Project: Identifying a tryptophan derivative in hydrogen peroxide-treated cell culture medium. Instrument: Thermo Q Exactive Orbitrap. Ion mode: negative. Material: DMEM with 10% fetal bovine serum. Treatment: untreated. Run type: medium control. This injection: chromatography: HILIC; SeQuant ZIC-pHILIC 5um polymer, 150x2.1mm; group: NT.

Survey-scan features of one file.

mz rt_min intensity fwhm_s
127.0502 0.13 2.0e5 10
281.2488 0.13 1.9e5 10
137.0234 0.13 1.7e5 10
146.0238 0.13 1.7e5 10
120.0688 0.13 1.5e5 8
114.0550 0.13 1.5e5 12
142.0500 0.13 1.5e5 10
211.1335 0.13 1.4e5 8
229.0252 0.13 1.4e5 6
227.2013 0.13 1.4e5 10
158.1258 0.13 1.3e5 10
118.0499 0.13 1.2e5 8
136.0394 0.13 1.2e5 10
92.0464 0.13 1.1e5 6
98.9658 0.13 1.1e5 6
155.1068 0.13 1.1e5 8
119.0717 0.13 1.1e5 8
144.0656 0.13 1.0e5 10
241.2171 0.13 9.8e4 6
199.0751 0.13 8.8e4 6
128.0706 0.13 8.5e4 8
131.0833 0.13 8.5e4 6
150.0551 0.13 8.1e4 8
150.0009 0.13 7.9e4 8
120.0655 0.13 7.6e4 6
108.0444 0.13 7.6e4 10
89.0363 0.13 7.6e4 6
174.0981 0.13 7.5e4 8
153.0660 0.13 7.2e4 8
171.0193 0.13 6.9e4 8
143.0816 0.13 6.8e4 8
297.2438 0.13 6.6e4 6
269.2124 0.13 6.4e4 8
253.2172 0.13 6.3e4 8
201.1126 0.13 6.2e4 10
156.0657 0.13 6.1e4 11
154.0500 0.13 5.5e4 6
158.0813 0.13 5.4e4 9
167.0705 0.13 5.4e4 6
129.0658 0.13 5.1e4 6
104.9990 0.13 5.1e4 8
165.0661 0.13 4.7e4 10
152.0707 0.13 4.6e4 10
115.0520 0.13 4.4e4 8
139.0755 0.13 4.1e4 11
138.0550 0.13 3.8e4 11
153.0911 0.13 3.5e4 17
200.1731 0.13 3.3e4 13
183.0768 0.13 3.0e4 8
168.0657 0.13 2.7e4 8
95.0128 0.13 2.7e4 10
93.0167 0.16 1.3e5 7
165.0399 0.16 1.3e5 14
146.9650 0.16 1.3e5 11
97.0284 0.16 1.2e5 12
162.0188 0.16 1.1e5 10
239.0595 0.16 5.2e4 12
137.0598 0.16 4.8e4 10
83.0128 0.16 4.7e4 13
135.9441 0.16 4.3e4 8
163.1119 0.16 3.6e4 15
118.9172 0.18 6.0e4 5
116.9275 0.24 1.5e5 12
194.9052 0.24 4.0e4 12
235.9533 0.24 3.4e4 13
91.0055 0.29 3.0e4 19
132.0290 0.35 6.6e4 16
91.0052 0.35 3.5e4 52
162.9592 0.38 1.4e5 133
132.0297 0.40 7.6e4 11
109.0032 0.40 2.8e4 13
132.0193 0.43 7.6e4 77
230.0680 0.43 5.0e4 36
156.0405 0.43 4.3e4 20
134.9720 0.43 3.5e4 41
186.0665 0.43 3.0e4 6
94.9966 0.43 3.0e4 21
73.0158 0.45 5.0e4 16
194.9392 0.45 4.2e4 58
204.9127 0.45 3.9e4 101
235.1700 0.45 3.9e4 54
184.9672 0.45 3.9e4 11
124.0142 0.45 3.0e4 20
145.0146 0.45 2.8e4 16
182.0564 0.45 2.7e4 9
166.9565 0.48 7.3e4 135
153.0408 0.48 6.3e4 22
250.0366 0.48 2.8e4 66
194.0677 0.48 2.5e4 22
135.0302 0.50 2.3e5 79
140.0455 0.50 1.8e5 81
80.0243 0.50 1.1e5 34
177.0410 0.50 8.2e4 80
83.0377 0.50 5.2e4 45
97.0033 0.50 5.1e4 29
276.1002 0.50 3.6e4 11
271.1313 0.50 3.1e4 13
236.0786 0.50 2.9e4 30
93.0084 0.52 2.0e5 86
137.0458 0.52 1.9e5 77
120.0193 0.52 1.4e5 144
94.0400 0.52 1.2e5 77
109.0507 0.52 1.0e5 81
123.0301 0.52 9.3e4 79
94.0036 0.52 8.5e4 81
126.0298 0.52 7.7e4 77
173.0461 0.55 2.4e5 86
107.0150 0.55 1.4e5 30
152.0819 0.55 1.0e5 77
176.0651 0.55 7.3e4 21
218.0679 0.55 6.3e4 21
112.0586 0.55 3.4e4 74
192.0520 0.55 3.3e4 36
68.0243 0.55 3.3e4 65
166.0806 0.55 3.1e4 18
91.0132 0.55 2.8e4 12
194.0929 0.55 2.7e4 16
199.0731 0.57 2.5e5 159
151.0616 0.57 2.2e5 143
188.0934 0.57 2.1e5 145
166.0613 0.57 2.0e5 145
176.0570 0.57 1.6e5 77
98.0349 0.57 1.6e5 110
147.0302 0.57 1.6e5 77
218.1043 0.57 1.5e5 108
123.0665 0.57 1.3e5 142
117.0447 0.57 1.1e5 77
178.0614 0.57 1.1e5 80
139.0615 0.57 1.1e5 143
154.0612 0.57 9.5e4 80
179.0568 0.57 8.5e4 16
187.0982 0.57 8.5e4 83
141.0659 0.57 8.2e4 89
197.0827 0.57 7.9e4 16
131.0604 0.57 6.6e4 57
110.0712 0.57 5.9e4 85
119.0478 0.57 5.4e4 75
195.0670 0.57 5.3e4 46
192.0771 0.57 5.1e4 34
190.0615 0.57 4.8e4 42
139.0696 0.57 4.7e4 137
205.1089 0.57 4.7e4 36
153.0772 0.57 4.6e4 110
170.0716 0.57 4.5e4 26
217.1091 0.57 4.2e4 81
103.0291 0.57 3.5e4 32
204.0522 0.57 3.2e4 19
271.0950 0.57 2.9e4 12
166.0977 0.60 4.2e4 81
222.0629 0.60 2.9e4 36
162.0493 0.60 2.6e4 10
107.0548 0.62 1.0e5 33
293.1271 0.64 3.9e4 34
224.0686 0.64 3.4e4 16
244.1032 0.64 2.7e4 16
131.0433 0.66 7.8e4 163
109.0603 0.66 4.1e4 37
164.0650 0.68 1.3e5 170
142.0499 0.68 2.9e4 12
245.0791 0.68 2.5e4 7
167.0567 0.71 1.3e5 143
179.0568 0.71 7.0e4 12
206.0678 0.71 6.6e4 137
184.9673 0.71 3.1e4 14
99.0441 0.71 2.8e4 21
135.0440 0.71 2.7e4 22
192.0966 0.71 2.6e4 12
80.0107 0.73 8.4e4 123
105.0585 0.75 1.0e5 7
91.0389 0.75 9.2e4 10
135.0746 0.75 4.0e4 46
154.0864 0.75 3.6e4 13
170.9960 0.75 3.5e4 14
233.1544 0.75 3.0e4 24
220.9358 0.75 2.9e4 30
235.9533 0.75 2.7e4 36
905.0686 0.75 2.6e4 23
109.0225 0.75 2.4e4 35
184.0701 0.75 2.4e4 20
112.0141 0.77 3.3e4 62
125.8989 0.77 2.4e4 16
105.9808 0.82 4.0e4 8
94.9919 0.82 3.6e4 139
323.1375 0.82 2.5e4 17
206.0463 0.84 5.6e4 134
276.9317 0.84 3.2e4 31
211.0733 0.86 2.4e5 157
169.0511 0.86 2.0e5 42
229.0840 0.86 1.9e5 165
201.0888 0.86 1.8e5 165
227.1047 0.86 1.7e5 76
178.0726 0.86 1.1e5 108
115.0291 0.86 1.1e5 53
172.0508 0.86 8.2e4 8
267.1001 0.86 8.2e4 34
176.0458 0.86 7.8e4 38
253.0843 0.86 6.9e4 40
241.1205 0.86 6.6e4 12
214.0923 0.86 5.7e4 47
208.0623 0.86 5.5e4 13
